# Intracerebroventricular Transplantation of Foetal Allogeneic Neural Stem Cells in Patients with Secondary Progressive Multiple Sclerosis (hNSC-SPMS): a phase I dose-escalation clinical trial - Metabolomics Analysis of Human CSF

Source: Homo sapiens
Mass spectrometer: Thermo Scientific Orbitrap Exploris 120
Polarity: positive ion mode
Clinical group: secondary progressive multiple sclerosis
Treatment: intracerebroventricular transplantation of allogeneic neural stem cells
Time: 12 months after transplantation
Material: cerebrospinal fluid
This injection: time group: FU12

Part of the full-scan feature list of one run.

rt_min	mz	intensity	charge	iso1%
0.06	180.9898	3.4e5	-	-
0.06	99.0108	3.2e5	-	-
0.06	200.0005	1.6e5	-	-
0.06	140.9618	1.4e5	-	-
0.06	114.9643	1.2e5	-	-
0.06	177.9797	5.7e4	-	-
0.06	173.9848	5.3e4	-	-
0.06	286.8920	4.2e4	-	-
0.07	116.5243	1.4e5	-	-
0.07	155.9744	1.4e5	-	-
0.07	328.9155	1.4e5	-	-
0.07	112.9670	1.1e5	-	-
0.07	86.0064	1.0e5	-	-
0.07	102.1279	9.7e4	-	-
0.07	107.5176	8.4e4	-	-
0.07	285.8937	8.2e4	-	-
0.07	78.5004	6.0e4	-	-
0.07	111.5302	5.7e4	-	-
0.07	197.0008	5.2e4	-	-
0.07	295.8707	4.9e4	-	-
0.07	277.8601	4.7e4	-	-
0.07	98.0138	6.5e5	-	-
0.07	160.9644	1.9e5	-	-
0.07	305.8994	1.8e5	-	-
0.07	201.9909	1.4e5	-	-
0.07	183.9856	1.3e5	-	-
0.07	101.0118	1.2e5	-	-
0.07	152.9949	1.1e5	-	-
0.07	87.5058	9.1e4	-	-
0.07	234.1319	8.5e4	-	-
0.07	318.8866	7.9e4	-	-
0.07	149.9880	7.3e4	-	-
0.07	129.9790	6.8e4	-	-
0.07	197.9848	6.0e4	-	-
0.07	77.5003	4.5e4	-	-
0.08	142.9591	1.3e5	-	-
0.08	181.9959	7.7e4	-	-
0.08	300.0551	6.1e4	-	-
0.08	109.5242	4.6e4	-	-
0.08	129.0660	3.8e4	-	-
0.08	243.1591	3.9e4	-	-
0.08	259.0286	5.8e4	-	-
0.08	88.0758	5.0e4	-	-
0.08	196.9936	3.9e4	-	-
0.10	143.9590	1.4e5	-	-
0.10	165.9829	1.1e5	-	-
0.10	88.5033	5.3e4	-	-
0.10	234.9471	4.4e4	-	-
0.10	375.0951	3.8e4	-	-
0.10	116.0528	3.9e4	-	-
0.12	138.0550	3.9e4	-	-
0.12	119.0295	8.2e4	-	-
0.12	78.5005	4.1e4	-	-
0.13	181.9958	5.9e4	-	-
0.13	390.1113	4.1e4	-	-
0.13	485.8121	6.1e4	-	-
0.14	467.8015	6.5e4	-	-
0.15	101.0116	1.0e5	-	-
0.15	90.5071	7.9e5	-	-
0.16	101.0107	7.5e4	-	-
0.19	112.5197	6.9e4	-	-
0.20	373.1046	5.4e4	-	-
0.22	112.5198	7.2e4	-	-
0.24	155.9935	3.9e4	-	-
0.25	484.8281	3.8e4	-	-
0.26	255.3755	7.5e4	-	-
0.26	126.0915	3.9e4	-	-
0.28	120.0269	4.4e4	-	-
0.29	119.0295	6.7e4	-	-
0.29	79.9967	4.4e4	-	-
0.30	292.3757	1.2e5	-	-
0.31	275.8888	9.9e4	-	-
0.31	98.0162	4.6e4	-	-
0.31	110.0602	4.2e4	-	-
0.31	120.0270	4.1e4	-	-
0.31	77.0011	4.1e4	-	-
0.32	357.0668	4.4e4	-	-
0.35	266.8835	8.3e4	-	-
0.35	90.5071	6.5e5	-	-
0.36	236.9387	5.6e4	-	-
0.36	303.8838	1.5e5	-	-
0.36	177.9671	4.1e4	-	-
0.38	163.9402	4.6e4	-	-
0.39	88.5033	4.0e4	-	-
0.40	87.5057	4.5e4	-	-
0.41	149.9559	1.8e5	-	-
0.42	114.0915	3.9e4	-	-
0.43	159.9648	1.0e5	-	-
0.43	204.9668	9.6e4	-	-
0.43	119.0294	4.6e4	-	-
0.43	187.9593	4.2e4	-	-
0.45	119.0294	4.8e4	-	-
0.45	243.1591	4.2e4	-	-
0.48	113.0599	4.9e4	-	-
0.48	105.0163	4.8e4	-	-
0.50	184.9609	6.8e4	-	-
0.50	101.0117	6.4e4	-	-
0.50	186.9926	6.3e4	-	-
0.52	83.0856	4.9e4	-	-
0.53	101.0118	7.8e4	-	-
0.54	87.0918	5.8e4	-	-
0.55	217.0032	4.3e4	-	-
0.55	249.9573	3.9e4	-	-
0.55	85.0285	4.5e4	-	-
0.56	112.5198	4.8e4	-	-
0.57	159.9619	7.0e4	-	-
0.57	745.1546	4.4e4	-	-
0.57	119.0295	5.5e4	-	-
0.58	94.5443	4.7e5	-	-
0.59	233.6179	3.3e5	2	27
0.59	104.5416	2.2e5	-	-
0.59	134.9890	1.2e5	-	-
0.59	303.0273	6.9e4	-	-
0.59	167.0128	6.4e5	-	-
0.59	239.9666	4.2e5	-	-
0.59	98.0346	3.1e5	-	-
0.59	97.0533	2.8e5	-	-
0.59	250.9605	1.6e5	-	-
0.59	103.0506	1.4e5	-	-
0.59	134.0450	1.3e5	-	-
0.59	90.0283	1.3e5	-	-
0.59	99.0337	1.2e5	-	-
0.59	90.0455	1.2e5	-	-
0.59	270.0310	9.9e4	-	-
0.59	216.9507	9.5e4	-	-
0.59	242.9948	9.5e4	-	-
0.59	271.9166	8.4e4	-	-
0.59	105.0425	7.3e4	-	-
0.59	113.0399	6.4e4	-	-
0.59	234.9613	4.9e4	-	-
0.60	103.5517	6.7e5	-	-
0.60	170.0411	5.4e5	-	-
0.60	168.0506	5.0e5	-	-
0.60	85.0449	4.1e5	-	-
0.60	91.0277	3.9e5	-	-
0.60	143.9968	3.7e5	-	-
0.60	99.5314	3.7e5	-	-
0.60	224.9896	3.5e5	-	-
0.60	97.5517	3.0e5	-	-
0.60	280.0630	2.9e5	2	55
0.60	75.0323	2.8e5	-	-
0.60	257.9772	2.7e5	-	-
0.60	97.0543	2.6e5	-	-
0.60	110.5417	2.4e5	-	-
0.60	88.0233	2.1e5	-	-
0.60	103.0392	1.8e5	-	-
0.60	119.0141	1.8e5	-	-
0.60	84.9599	1.8e5	-	-
0.60	107.0398	1.8e5	-	-
0.60	165.0509	1.7e5	-	-
0.60	90.0467	1.7e5	-	-
0.60	195.0614	1.7e5	-	-
0.60	92.5405	1.6e5	-	-
0.60	92.5224	1.5e5	-	-
0.60	182.9624	1.3e5	-	-
0.60	103.5607	1.3e5	-	-
0.60	206.6490	1.3e5	-	-
0.60	109.5608	1.2e5	-	-
0.60	128.5197	1.1e5	-	-
0.60	354.0819	1.1e5	-	-
0.60	104.0534	1.0e5	-	-
0.60	113.5318	8.6e4	-	-
0.60	232.9229	7.1e4	-	-
0.60	111.5581	6.5e4	-	-
0.60	382.9285	6.4e4	-	-
0.60	318.9082	6.2e4	-	-
0.60	227.9836	5.9e4	-	-
0.60	146.0298	7.7e5	1	14
0.60	124.0413	5.2e5	-	-
0.60	103.0532	4.7e5	-	-
0.60	261.0054	4.2e5	1	14
0.60	284.0215	4.1e5	-	-
0.60	101.0254	2.8e5	-	-
0.60	218.1570	2.6e5	2	39
0.60	103.5426	2.3e5	-	-
0.60	102.0221	2.2e5	-	-
0.60	103.5482	2.2e5	-	-
0.60	156.0505	2.2e5	-	-
0.60	317.0724	2.1e5	2	50
0.60	281.0618	1.6e5	2	58
0.60	80.5321	1.6e5	-	-
0.60	423.9550	1.6e5	-	-
0.60	80.0344	1.5e5	-	-
0.60	284.0800	1.4e5	2	54
0.60	78.0370	1.4e5	-	-
0.60	245.9948	1.4e5	-	-
0.60	424.9563	1.4e5	-	-
0.60	92.5415	1.4e5	-	-
0.60	286.0191	1.3e5	-	-
0.60	111.0606	1.3e5	-	-
0.60	161.0295	1.3e5	-	-
0.60	400.9390	1.2e5	-	-
0.60	164.0669	1.1e5	-	-
0.60	122.5370	1.0e5	-	-
0.60	184.0455	9.6e4	-	-
0.60	140.0557	9.6e4	-	-
0.60	471.2077	8.8e4	-	-
0.60	407.1025	8.7e4	-	-
0.60	188.1283	6.0e4	-	-
0.60	368.1552	5.3e4	-	-
0.60	111.0433	4.9e4	-	-
0.61	141.0510	6.3e5	1	12
0.61	244.9468	5.4e5	1	17
0.61	218.9837	5.2e5	1	23
0.61	139.5273	3.8e5	-	-
0.61	82.0395	3.7e5	-	-
0.61	448.2908	3.5e5	1	16
0.61	103.0544	3.5e5	-	-
0.61	71.5306	3.2e5	-	-
0.61	93.0389	2.6e5	-	-
0.61	273.9495	2.5e5	-	-
0.61	242.6232	2.4e5	-	-
0.61	243.0536	2.2e5	2	50
0.61	84.0345	2.0e5	-	-
0.61	286.0258	1.9e5	-	-
0.61	97.0546	1.9e5	-	-
0.61	172.0455	1.8e5	-	-
0.61	318.0711	1.4e5	-	-
0.61	296.9655	1.4e5	-	-
0.61	91.5453	1.4e5	-	-
0.61	476.3221	1.4e5	-	-
0.61	142.0350	1.4e5	-	-
0.61	76.0395	1.3e5	-	-
0.61	227.9444	1.3e5	-	-
0.61	282.0310	1.3e5	-	-
0.61	140.5261	9.9e4	-	-
0.61	87.5344	9.6e4	-	-
0.61	232.1726	9.2e4	-	-
0.61	140.0277	8.6e4	-	-
0.61	311.9716	8.6e4	-	-
0.61	253.9436	8.1e4	-	-
0.61	221.6179	7.6e4	-	-
0.61	249.9257	6.9e4	-	-
0.61	87.0918	6.4e4	-	-
0.61	239.0164	6.3e4	-	-
0.61	426.9538	6.1e4	-	-
0.61	177.0243	6.0e4	-	-
0.61	155.5022	5.9e4	-	-
0.61	402.9360	5.3e4	-	-
0.61	70.5142	4.7e4	-	-
0.61	340.9168	4.7e4	-	-
0.61	121.0649	3.7e5	-	-
0.61	95.5458	3.0e5	-	-
0.61	118.0351	2.2e5	-	-
0.61	325.0887	1.8e5	-	-
0.61	101.0963	1.6e5	-	-
0.61	154.0363	1.4e5	-	-
0.61	156.0141	1.3e5	-	-
0.61	102.0552	1.2e5	-	-
0.61	149.5974	8.9e4	-	-
0.61	231.0350	8.8e4	-	-
0.61	192.0619	8.4e4	-	-
0.61	216.0002	8.4e4	-	-
0.61	172.0385	8.1e4	-	-
0.61	202.9706	7.2e4	-	-
0.61	208.0455	6.7e4	-	-
0.61	177.0509	6.4e4	-	-
0.61	276.9479	5.3e4	-	-
0.62	130.0864	4.5e5	-	-
0.62	84.0445	3.1e5	-	-
0.62	87.0806	2.2e5	-	-
0.62	114.0735	1.2e5	-	-
0.62	160.1808	1.0e5	-	-
0.62	425.9525	9.4e4	-	-
0.62	399.2595	7.5e4	-	-
0.62	174.0247	6.2e4	-	-
0.62	355.9800	6.0e4	-	-
0.62	133.0972	2.6e5	-	-
0.62	309.9746	2.1e5	-	-
0.62	286.9584	1.9e5	-	-
0.62	116.0708	1.4e5	-	-
0.62	99.0443	7.1e4	-	-
0.62	268.9605	7.8e5	1	27
0.62	291.9764	4.2e5	-	-
0.62	472.9104	3.3e5	-	-
0.62	250.9500	3.0e5	-	-
0.62	215.0876	1.6e5	-	-
0.62	237.0697	1.3e5	-	-
0.62	305.0571	8.5e4	-	-
0.63	522.8999	7.0e5	1	31
0.63	590.8875	5.7e5	-	-
0.63	177.9961	2.1e5	-	-
0.63	426.9173	1.9e5	-	-
0.63	592.8848	1.7e5	-	-
0.63	727.8640	1.6e5	-	-
0.63	402.9025	1.3e5	-	-
0.63	358.9299	1.2e5	-	-
0.63	290.9425	9.4e4	-	-
0.63	253.9096	7.2e4	-	-
0.63	630.8805	7.1e4	-	-
0.63	140.0683	5.9e5	-	-
0.63	782.8503	3.6e5	2	62
0.63	714.8629	3.2e5	2	59
0.63	681.3701	2.1e5	-	-
0.63	304.8944	2.1e5	-	-
0.63	885.3330	1.8e5	-	-
0.63	334.9151	1.8e5	-	-
0.63	919.3268	1.6e5	2	98
0.63	470.8899	1.5e5	-	-
0.63	728.8614	1.4e5	-	-
0.63	606.8648	1.1e5	-	-
0.63	863.8383	1.1e5	-	-
0.63	577.0072	8.6e4	-	-
0.64	623.8793	6.7e5	2	46
0.64	850.8376	3.4e5	2	64
0.64	918.8255	3.2e5	1	49
0.64	395.0391	2.2e5	-	-
0.64	817.3451	2.2e5	-	-
0.64	953.3195	2.2e5	2	107
0.64	749.3578	1.9e5	-	-
0.64	795.8510	1.8e5	1	58
0.64	372.8820	1.5e5	-	-
0.64	646.8755	1.5e5	-	-
0.64	538.8775	1.1e5	-	-
0.64	926.8134	1.1e5	-	-
0.64	195.0995	1.0e5	-	-
0.64	760.3552	5.8e5	1	25
0.64	220.9346	5.7e5	-	-
0.64	963.8163	5.3e5	1	55
0.64	365.1935	5.0e5	1	15
0.64	862.3364	4.3e5	1	23
0.64	356.9100	4.2e5	-	-
0.64	560.8716	3.9e5	-	-
0.64	628.8590	3.2e5	-	-
0.64	531.0141	2.8e5	-	-
0.64	764.8336	2.8e5	-	-
0.64	259.0641	2.4e5	-	-
0.64	463.0265	2.4e5	-	-
0.64	589.8856	2.0e5	-	-
0.64	209.0785	1.7e5	-	-
0.64	440.8695	1.7e5	-	-
0.64	734.3499	1.7e5	-	-
0.64	383.2042	1.7e5	-	-
0.64	752.9136	1.5e5	-	-
0.64	858.8250	1.5e5	-	-
0.64	185.1148	1.2e5	-	-
0.64	709.1675	1.1e5	-	-
0.64	325.2350	1.1e5	-	-
0.64	892.8186	9.8e4	-	-
0.64	960.8061	9.6e4	-	-
0.64	501.0869	9.4e4	-	-
0.65	873.3341	7.7e5	2	57
0.65	726.3617	6.5e5	-	-
0.65	786.8254	6.4e5	-	-
0.65	880.8191	5.8e5	-	-
0.65	941.3217	5.8e5	-	-
0.65	767.8415	5.5e5	1	26
0.65	293.2087	5.2e5	-	-
0.65	794.3488	5.1e5	2	122
0.65	835.8292	5.0e5	-	-
0.65	169.0947	5.0e5	-	-
0.65	828.3428	4.9e5	2	79
0.65	156.0768	4.5e5	-	-
0.65	327.0516	4.2e5	-	-
0.65	801.8354	4.2e5	-	-
0.65	869.8231	4.0e5	-	-
0.65	696.8464	3.4e5	-	-
0.65	922.8001	2.9e5	-	-
0.65	832.8206	2.6e5	-	-
0.65	677.3585	2.6e5	2	57
0.65	964.3178	2.5e5	2	117
0.65	193.0948	2.1e5	-	-
0.65	474.9401	2.0e5	-	-
0.65	666.9893	1.8e5	-	-
0.65	146.1652	1.8e5	-	-
0.65	291.1931	1.7e5	-	-
0.65	406.9525	1.6e5	-	-
0.65	493.2020	1.3e5	-	-
0.65	734.9766	1.3e5	-	-
0.65	540.8889	1.1e5	-	-
0.65	472.9014	9.1e4	-	-
0.65	712.8197	9.0e4	-	-
0.65	181.0835	8.0e4	-	-
0.65	194.1154	6.9e4	-	-
0.65	718.8379	7.7e5	-	-
0.65	310.9129	7.7e5	-	-
0.65	174.9380	6.0e5	-	-
0.65	699.8542	4.8e5	-	-
0.65	854.8129	4.8e5	-	-
0.65	492.8844	4.7e5	-	-
0.65	411.0939	3.6e5	-	-
0.65	711.3523	3.0e5	2	69
0.65	381.2976	3.0e5	-	-
0.65	106.9508	2.9e5	-	-
0.65	707.1695	2.9e5	-	-
0.65	321.2400	2.8e5	-	-
0.65	575.1057	2.1e5	-	-
0.65	599.0017	1.9e5	-	-
0.65	337.0751	1.4e5	-	-
0.65	541.1213	1.3e5	-	-
0.65	161.1285	1.1e5	-	-
0.66	178.0587	2.4e5	-	-
0.66	467.1024	1.7e5	-	-
0.66	166.0475	1.4e5	-	-
0.66	263.0562	1.1e5	-	-
0.66	193.1311	1.1e5	-	-
0.66	200.0407	3.3e5	-	-
0.66	287.0704	3.3e5	-	-
0.66	176.1223	2.4e5	-	-
0.66	202.2278	1.6e5	-	-
